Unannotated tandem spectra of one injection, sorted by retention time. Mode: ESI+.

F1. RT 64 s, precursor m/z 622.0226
622.031 100
558.018 5
541.012 2
540.009 17
477.992 9
475.997 5
455.990 3
415.981 3
413.980 4
393.973 5
351.969 3
331.962 4
289.954 3
287.955 2
269.945 3
248.987 2
245.951 2
126.013 2

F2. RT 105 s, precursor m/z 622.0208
622.029 100
558.014 5
541.007 3
540.009 17
477.991 7
475.997 4
455.993 3
415.976 4
413.979 3
393.977 6
353.962 1
351.968 2
331.960 4
291.945 2
289.951 2
287.959 3
269.945 2
245.955 2

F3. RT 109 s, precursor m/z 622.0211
622.029 100
558.018 7
541.013 3
540.009 17
477.989 9
475.998 6
455.990 3
415.978 3
413.981 4
411.979 2
393.975 4
353.960 2
351.968 2
331.961 4
329.963 2
289.958 3
269.951 2
247.938 2

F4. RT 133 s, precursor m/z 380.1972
376.185 7
375.186 33
358.162 6
316.189 11
315.187 41
273.148 12
272.147 100
255.122 16
244.168 4
227.127 15
213.100 17
212.114 5
200.163 14
195.093 4
183.139 15
130.069 15
127.107 4
112.107 10

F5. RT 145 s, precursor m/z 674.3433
505.242 2
504.246 7
415.188 2
407.196 6
268.168 6
261.136 8
260.134 2
245.141 11
244.141 100
234.142 2
233.140 14
227.115 5
187.119 3
171.094 3
147.094 6

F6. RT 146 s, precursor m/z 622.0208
622.029 100
558.018 5
541.009 2
540.009 19
477.993 6
475.995 3
455.995 3
415.972 4
413.977 3
393.974 4
351.964 3
331.960 2
290.934 2
289.953 2
274.941 2
267.947 2
247.940 2
155.097 3

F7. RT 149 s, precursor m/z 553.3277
385.213 5
343.207 2
310.219 3
292.211 2
272.171 2
245.144 11
244.140 100
227.116 5
215.152 10
212.160 3
211.158 21
183.162 8
171.094 2
169.149 3
147.093 9

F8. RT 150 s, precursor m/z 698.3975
529.308 8
528.303 22
510.292 7
482.299 10
383.233 17
365.226 7
318.174 49
313.203 19
312.201 100
294.190 22
268.175 26
218.135 7
217.132 64
215.152 11
211.158 47
199.120 8
183.163 39
171.125 10

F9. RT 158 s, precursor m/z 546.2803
376.194 7
279.145 20
268.176 7
262.136 8
261.135 39
244.137 2
234.143 18
233.141 100
215.152 3
201.134 3
143.134 8
136.095 10
129.121 4
127.106 3
116.091 8
115.105 3

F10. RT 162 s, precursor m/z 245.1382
245.139 12
217.147 13
173.131 6
172.129 16
155.094 11
154.091 100
153.085 19
137.088 6
130.081 6
125.090 7
121.104 7
120.101 74
112.048 7
105.089 6
103.074 13
98.080 16

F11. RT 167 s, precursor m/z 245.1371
245.141 6
217.146 5
173.131 3
172.127 16
155.092 7
154.090 100
153.084 14
137.092 4
125.088 3
121.103 6
120.101 39
103.076 9
98.081 6

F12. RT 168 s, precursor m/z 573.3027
557.287 31
556.292 100
476.263 58
459.236 31
441.223 29
413.233 62
302.158 41
245.142 34
226.133 56
217.143 40
215.147 28
214.141 29
197.120 74
186.145 33
171.093 31
169.124 76
155.099 72
120.099 37

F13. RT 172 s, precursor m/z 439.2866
328.219 2
327.219 13
326.216 58
230.171 10
229.167 100
211.158 7
195.126 2
183.164 11
126.073 2
120.101 3
98.081 2

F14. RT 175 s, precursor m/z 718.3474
488.252 6
404.171 3
378.192 4
343.193 4
342.192 23
341.191 100
324.164 3
286.144 3
245.142 14
244.142 51
231.127 11
203.133 7
195.124 4
183.165 3
171.091 3
155.128 3
147.093 5
120.100 4

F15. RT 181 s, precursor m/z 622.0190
558.022 23
541.009 19
540.009 100
477.993 49
475.998 26
455.991 22
415.972 13
413.984 14
393.976 47
351.967 17
331.960 22
287.959 11
247.944 10
229.163 11
197.141 12
187.121 14
171.092 13
155.099 12

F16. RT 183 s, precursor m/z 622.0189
558.017 32
541.011 17
540.010 100
477.990 39
475.993 26
455.989 25
415.970 17
413.984 18
393.974 39
331.957 18
291.944 13
289.953 16
280.176 16
274.944 13
269.947 15
197.140 19
189.098 17
171.094 12

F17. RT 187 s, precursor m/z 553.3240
360.194 5
327.217 17
326.216 100
266.157 2
263.151 5
244.139 2
230.172 14
229.167 96
228.145 9
211.157 3
201.148 2
200.154 21
195.126 4
183.131 3
171.094 2
141.118 2

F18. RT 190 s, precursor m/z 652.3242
539.252 3
442.204 8
374.211 8
356.201 4
326.213 3
280.148 13
279.144 100
261.135 10
244.144 2
234.142 3
233.142 11
229.161 2
212.158 4
211.157 28
183.163 12
171.093 4
136.094 10
120.101 3

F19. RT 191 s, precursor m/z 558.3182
361.201 13
360.199 74
264.153 15
263.149 100
247.123 4
229.164 3
211.158 3
199.155 3
195.127 3
183.164 3
171.166 4
171.090 2
126.075 2

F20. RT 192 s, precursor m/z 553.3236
360.201 13
327.218 20
326.216 100
263.149 22
247.121 7
230.170 15
229.165 95
228.146 7
201.136 9
200.153 22
183.159 6
173.108 4
171.092 4
155.102 8

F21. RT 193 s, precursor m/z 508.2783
390.187 8
365.226 22
337.231 37
261.133 7
252.147 15
249.172 12
244.177 33
240.183 8
233.139 13
230.169 17
229.167 100
217.146 21
183.163 14
155.100 25
147.129 6
137.094 7
136.094 51
120.102 12

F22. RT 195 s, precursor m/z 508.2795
365.226 53
338.233 22
337.230 94
261.134 26
252.145 55
245.145 30
244.177 100
240.182 21
233.141 26
229.167 58
226.164 13
218.150 13
217.145 72
183.163 50
155.099 63
147.129 15
136.094 50
129.122 15

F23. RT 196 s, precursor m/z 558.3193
361.202 13
360.198 67
265.156 2
264.152 15
263.150 100
199.157 2
195.125 3
171.165 4

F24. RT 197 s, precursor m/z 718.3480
488.254 4
404.170 4
378.192 3
342.191 18
341.189 100
324.162 3
246.140 2
245.142 11
244.140 50
231.128 9
217.148 4
203.135 10
195.125 2
155.133 4
147.094 5
120.100 4

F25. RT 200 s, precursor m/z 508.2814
484.292 8
365.225 36
338.236 11
337.231 100
304.703 10
261.134 17
252.145 34
245.146 16
244.177 70
240.181 14
233.139 24
226.168 11
217.146 58
183.163 31
155.098 44
147.130 9
136.094 34
120.101 12

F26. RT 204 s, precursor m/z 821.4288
607.313 10
581.371 12
550.289 19
438.210 26
437.207 100
410.215 19
409.213 67
385.251 20
367.241 13
339.142 12
338.141 60
310.217 13
272.170 50
216.153 11
215.152 94
197.141 16
169.149 72
155.098 12

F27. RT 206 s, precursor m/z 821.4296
581.368 14
550.285 16
438.211 23
437.206 100
410.214 16
409.211 68
385.250 24
379.201 12
367.236 12
351.210 11
339.145 13
338.141 63
310.219 10
272.171 50
216.153 9
215.151 97
197.141 18
169.149 75

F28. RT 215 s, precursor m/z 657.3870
459.259 2
362.203 3
361.200 19
360.198 100
298.220 2
296.202 2
264.152 11
263.148 62
199.157 14
197.141 4
195.125 3
171.164 10
169.148 2

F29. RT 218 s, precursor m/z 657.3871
459.257 3
395.263 2
362.202 3
361.201 20
360.197 100
298.218 3
296.205 3
264.151 7
263.149 57
199.157 12
197.139 4
195.126 3
171.164 6
169.147 3

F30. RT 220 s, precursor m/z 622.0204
622.029 100
558.018 6
540.005 16
477.990 9
475.996 3
455.985 5
449.240 3
415.975 2
413.979 6
393.972 4
331.960 3
290.162 2
289.948 3
287.957 3
279.182 2
189.100 2
171.093 4
120.100 3

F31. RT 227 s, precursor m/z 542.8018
397.250 8
361.198 14
360.197 53
331.170 12
298.186 14
296.206 30
280.177 6
264.150 17
263.148 100
230.124 36
212.117 6
202.132 5
199.124 8
198.143 6
197.141 30
195.099 6
169.151 12
119.101 7

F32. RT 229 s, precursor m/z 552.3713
342.244 3
324.236 7
306.224 4
230.170 12
229.166 100
212.161 6
211.157 34
184.166 3
183.163 21

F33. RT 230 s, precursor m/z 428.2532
398.248 19
397.248 76
379.240 8
369.254 20
360.203 8
299.184 19
298.184 100
297.209 7
296.206 30
280.175 22
279.176 7
264.149 11
263.148 59
209.108 6
199.120 34
197.140 39
171.129 22
169.148 19

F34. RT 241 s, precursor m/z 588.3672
471.299 12
443.300 11
441.308 7
359.222 12
358.218 35
324.233 15
263.152 10
246.141 14
245.140 100
231.183 10
227.184 9
218.149 11
217.145 62
212.158 9
211.157 55
199.195 11
183.163 34
120.101 16

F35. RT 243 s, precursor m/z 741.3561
714.385 7
633.344 4
389.223 6
374.172 4
373.222 4
326.181 10
264.153 12
263.149 100
261.103 13
245.139 12
233.106 18
226.168 26
217.145 22
209.105 7
185.107 11
167.097 4
166.103 4
129.121 6

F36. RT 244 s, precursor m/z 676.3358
633.332 5
489.235 5
470.276 9
460.287 6
389.222 8
376.175 14
358.168 7
326.183 8
264.152 15
263.150 100
245.141 14
226.166 34
217.146 8
209.105 12
201.125 6
197.146 6
181.111 9
104.074 6

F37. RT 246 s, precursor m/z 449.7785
442.237 5
441.227 11
431.262 26
430.261 100
414.238 10
413.234 29
311.189 10
231.182 14
217.146 9
214.144 26
197.117 22
186.149 6
183.163 13
169.124 18
157.125 7
155.100 10
142.115 11
112.108 13

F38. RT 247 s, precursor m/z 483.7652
409.213 23
396.275 8
395.270 30
393.252 14
381.220 20
367.275 12
360.198 32
310.149 31
297.205 16
296.207 67
294.190 8
292.139 18
264.150 16
263.150 100
197.143 69
184.150 10
169.148 56
140.089 10

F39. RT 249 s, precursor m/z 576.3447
467.277 15
410.254 25
405.233 44
404.732 91
391.234 42
390.735 100
356.208 19
342.715 19
342.213 51
331.201 23
317.206 15
313.703 21
254.165 13
240.170 13
231.183 33
211.157 20
183.162 22
155.100 24

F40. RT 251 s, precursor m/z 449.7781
442.236 6
441.226 13
431.262 28
430.260 100
414.238 8
413.233 31
311.189 13
245.140 6
231.183 7
217.147 9
216.147 6
214.143 22
197.117 20
183.164 15
169.124 25
155.098 12
142.114 11
112.108 13

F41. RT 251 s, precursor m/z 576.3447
467.276 16
410.254 30
405.235 48
404.732 81
391.736 19
391.236 53
390.735 100
356.204 32
342.714 17
342.210 45
331.204 17
317.199 15
313.700 19
254.165 13
231.182 39
211.157 25
183.163 32
155.099 30

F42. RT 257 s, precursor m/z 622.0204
558.019 28
541.016 17
540.008 100
477.991 49
476.001 21
457.982 12
455.993 17
415.980 16
413.980 27
393.974 26
353.954 12
351.969 12
331.962 30
329.965 15
290.942 10
289.956 10
287.957 9
285.966 9

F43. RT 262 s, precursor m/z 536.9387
389.204 28
371.191 17
355.201 11
326.178 14
264.155 16
263.149 100
258.156 11
245.139 36
240.146 29
226.167 78
217.146 40
215.134 11
197.141 12
169.146 32
166.103 14
136.092 18
129.120 40
120.100 18

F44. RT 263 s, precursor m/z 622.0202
622.029 100
558.017 5
541.008 1
540.009 15
477.991 5
475.994 3
455.995 3
415.981 2
413.982 3
393.976 5
351.966 4
349.966 1
331.959 3
311.954 2
309.964 2
291.946 2
289.951 2
274.941 2

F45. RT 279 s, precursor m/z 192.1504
192.152 12
120.072 8
119.069 100
118.086 8
109.086 5
92.079 8
91.076 88

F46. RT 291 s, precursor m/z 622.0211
622.030 100
558.019 6
541.001 2
540.006 18
477.989 8
475.996 5
455.994 4
415.977 2
413.979 3
393.978 6
352.953 2
351.970 2
331.967 3
291.948 2
289.949 2
287.959 2
267.950 2
247.941 2

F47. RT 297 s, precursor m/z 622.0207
622.030 100
558.017 5
540.010 13
477.992 8
476.000 4
455.988 5
415.979 3
413.980 3
393.976 6
351.969 3
333.965 1
331.965 3
309.954 1
291.943 1
289.957 2
287.956 1
267.953 1
245.951 2

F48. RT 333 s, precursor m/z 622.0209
622.029 100
558.019 6
541.006 2
540.008 16
477.991 7
475.997 5
455.986 5
415.972 4
413.980 3
393.976 6
351.966 2
331.962 2
291.947 2
289.951 2
287.961 2
269.945 2
267.950 1
126.007 1

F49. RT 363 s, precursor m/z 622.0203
622.029 100
558.019 6
541.012 2
540.007 14
477.989 8
475.995 4
455.988 3
415.977 3
413.980 5
393.975 5
351.967 2
333.958 1
331.960 4
329.960 1
311.956 2
309.955 1
289.953 2
267.948 2

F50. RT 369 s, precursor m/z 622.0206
622.029 100
558.019 9
541.011 3
540.008 19
477.991 11
475.996 7
455.989 4
415.977 3
413.981 3
393.974 6
351.970 2
331.961 3
329.968 3
291.946 2
290.937 2
289.956 4
269.946 3
267.949 2

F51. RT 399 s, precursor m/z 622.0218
622.030 100
558.019 6
541.012 3
540.009 18
477.988 5
475.996 4
455.989 5
416.972 2
415.974 2
413.982 5
393.973 3
373.967 3
351.969 2
331.958 4
290.935 3
289.952 2
269.945 2
247.947 2

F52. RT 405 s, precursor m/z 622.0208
622.030 100
558.016 5
541.012 3
540.007 16
477.990 6
475.994 5
455.991 4
415.976 2
413.979 3
393.976 4
373.973 2
351.970 2
331.964 4
309.959 2
289.956 3
287.958 2
269.951 3
126.013 2

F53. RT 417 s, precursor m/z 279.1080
223.089 31
206.089 5
205.086 25
196.097 10
195.094 83
194.085 21
179.100 28
178.092 55
177.085 49
176.079 8
168.105 10
167.102 100
166.091 13
165.086 34
152.081 26
105.054 9

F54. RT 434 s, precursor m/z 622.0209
622.030 100
558.018 6
540.006 17
477.995 6
475.993 4
455.989 3
413.978 4
393.973 4
351.973 2
331.962 3
291.951 2
289.955 2
274.945 2
269.942 3
245.946 2

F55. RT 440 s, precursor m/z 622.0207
622.028 100
558.021 4
541.023 2
540.008 19
477.993 7
476.002 5
455.991 4
415.974 3
413.973 3
393.974 6
373.964 2
351.970 3
331.963 3
311.954 2
289.953 3
287.956 2
269.948 2
245.943 3

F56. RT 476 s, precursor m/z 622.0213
622.030 100
558.023 5
541.004 3
540.008 18
477.991 7
475.993 5
457.990 2
455.994 3
415.979 2
413.979 3
393.975 4
351.970 4
331.961 4
329.959 2
290.936 2
269.949 2
247.941 2

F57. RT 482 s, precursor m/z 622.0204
558.019 28
540.012 100
478.986 12
477.994 51
475.994 22
455.995 21
415.978 19
413.978 44
393.978 28
351.971 17
331.958 18
289.957 13
269.946 19
245.951 17
227.940 12

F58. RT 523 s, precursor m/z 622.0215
622.029 100
558.018 3
541.011 2
540.008 17
477.991 5
476.000 4
455.987 4
413.978 2
393.974 4
351.970 3
331.957 3
289.955 3
269.948 2

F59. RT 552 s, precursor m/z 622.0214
622.030 100
558.013 5
540.006 14
477.992 6
475.989 3
455.990 2
413.978 4
393.973 6
351.968 3
331.957 4

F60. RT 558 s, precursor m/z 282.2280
282.231 100
224.155 1
212.152 2
211.148 13
210.141 8
170.112 1
169.103 1
135.117 3
134.115 39
106.086 2

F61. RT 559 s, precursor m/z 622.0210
622.029 100
558.016 5
540.009 18
477.989 4
475.997 5
457.991 2
455.988 4
393.974 5
331.961 6
289.953 4
269.948 3

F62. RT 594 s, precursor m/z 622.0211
622.026 100
558.015 7
541.004 3
540.006 13
477.986 10
475.994 4
455.986 5
415.979 3
413.981 2
393.970 3
331.963 3
289.947 3

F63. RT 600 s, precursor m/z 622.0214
622.029 100
558.016 6
541.010 3
540.007 20
477.989 7
475.997 4
457.991 3
455.990 3
415.977 4
413.982 4
393.974 6
331.958 3
289.955 4

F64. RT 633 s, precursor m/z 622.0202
622.029 100
558.022 6
540.009 18
477.988 10
475.995 7
455.990 6
415.974 3
413.986 3
393.978 7
351.967 3
349.974 3
331.964 3

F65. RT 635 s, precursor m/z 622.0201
558.012 54
540.007 100
477.990 60
476.003 25
455.982 29
413.976 31
393.979 31
331.957 23
289.956 29

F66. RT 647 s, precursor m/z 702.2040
564.510 8
563.504 17
429.092 15
371.103 10
360.036 12
359.034 56
357.078 15
356.073 24
355.074 100
341.023 20
300.070 14
299.070 45
285.019 33
281.061 15
267.009 10
225.057 24
223.075 34
149.061 9

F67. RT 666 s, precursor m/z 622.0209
622.029 100
540.006 15
477.985 8
475.993 4
415.973 6
393.976 8

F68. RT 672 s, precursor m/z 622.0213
558.022 37
540.006 100
477.986 65
475.991 33
393.974 64
351.961 45

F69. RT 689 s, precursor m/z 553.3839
553.391 15
551.376 4
550.627 4
315.188 6
314.191 15
313.190 100
312.185 4
263.210 6

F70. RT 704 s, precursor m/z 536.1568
299.313 14
283.289 11
282.287 100
281.304 10

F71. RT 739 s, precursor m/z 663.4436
608.390 6
607.389 18
552.330 18
551.330 54
497.274 8
496.267 32
495.266 100
440.208 14
439.206 46
384.146 5
383.144 26
327.082 7

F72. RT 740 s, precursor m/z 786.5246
665.463 2
664.455 3
663.461 7
609.401 3
608.398 8
607.389 22
553.335 2
552.329 13
551.329 35
496.270 14
495.267 32
440.210 6
439.207 11
383.142 3
125.106 10
124.106 100
123.110 26
122.113 4

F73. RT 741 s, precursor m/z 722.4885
686.439 7
685.433 65
664.451 6
663.455 12
609.398 7
608.395 32
607.391 58
553.336 4
552.329 44
551.329 100
497.272 7
496.269 40
495.266 98
440.208 10
439.208 39
383.145 16

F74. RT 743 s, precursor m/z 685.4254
685.433 100
553.330 4
552.327 4
496.271 4
495.275 3

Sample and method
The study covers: Xanthomonas retroflexus, Paenibacillus amylolyticus
Acquired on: microTOF LC
Sample: medium: 50% tryptic soy agar; extract: pooled methanol, butanol and ethyl acetate; time: 48 h
Study: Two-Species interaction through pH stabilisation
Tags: Metabolomics, Bacteria
